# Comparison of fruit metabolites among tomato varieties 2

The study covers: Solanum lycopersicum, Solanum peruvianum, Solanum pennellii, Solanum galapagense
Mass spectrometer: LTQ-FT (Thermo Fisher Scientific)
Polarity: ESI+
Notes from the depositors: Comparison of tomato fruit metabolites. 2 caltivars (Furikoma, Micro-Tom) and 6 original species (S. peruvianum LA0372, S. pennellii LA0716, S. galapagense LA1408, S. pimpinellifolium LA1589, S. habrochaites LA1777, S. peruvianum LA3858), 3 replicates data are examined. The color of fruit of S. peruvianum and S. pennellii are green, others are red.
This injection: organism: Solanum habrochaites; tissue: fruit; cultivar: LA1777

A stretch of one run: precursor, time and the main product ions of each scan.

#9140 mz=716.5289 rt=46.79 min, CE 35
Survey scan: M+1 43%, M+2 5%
575.4630 100

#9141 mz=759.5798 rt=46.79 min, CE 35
502.3069 100
478.4684 90
496.3638 68
497.3088 53
575.5792 42
504.5345 37
630.6465 34
479.6725 32
503.2018 28
576.4587 26
521.4533 23
597.3040 19
520.4380 19
280.7312 18
460.0655 13
266.2393 11
617.4886 11
609.4891 10

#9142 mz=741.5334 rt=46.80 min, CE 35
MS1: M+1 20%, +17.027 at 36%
600.5002 100
599.8415 25

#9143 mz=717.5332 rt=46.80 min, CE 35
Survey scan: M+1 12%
576.4280 100
575.6376 12

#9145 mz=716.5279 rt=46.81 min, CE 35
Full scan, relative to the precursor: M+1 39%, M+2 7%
575.4527 100

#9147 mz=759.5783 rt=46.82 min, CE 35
496.4027 100
502.4264 70
478.5518 44
479.3727 41
503.4018 39
599.3041 37
455.1592 22
504.2087 21
576.7421 19
497.3535 19
586.3112 16
597.3633 15
596.5667 14
520.3057 12
740.4632 12
618.6777 11
519.2967 9
430.4321 8

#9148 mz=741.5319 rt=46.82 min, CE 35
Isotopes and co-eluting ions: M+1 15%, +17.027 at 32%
600.4910 100
599.5526 22

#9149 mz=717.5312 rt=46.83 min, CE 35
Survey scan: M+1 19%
576.4260 100
575.5885 16

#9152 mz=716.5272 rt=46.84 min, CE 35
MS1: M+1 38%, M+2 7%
575.4114 100

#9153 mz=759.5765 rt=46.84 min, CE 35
496.3660 100
497.2666 76
502.3771 59
478.3768 52
503.5353 43
266.1534 43
419.1708 43
741.5456 32
575.8460 29
383.3964 28
639.1143 28
481.5077 27
465.4418 23
576.7037 23
479.3356 22
463.6960 20
521.0002 19
515.2956 17

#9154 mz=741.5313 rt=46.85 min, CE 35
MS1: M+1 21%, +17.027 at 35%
600.4887 100
599.8501 29

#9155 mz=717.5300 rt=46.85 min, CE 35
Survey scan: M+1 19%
576.4274 100
575.4322 17
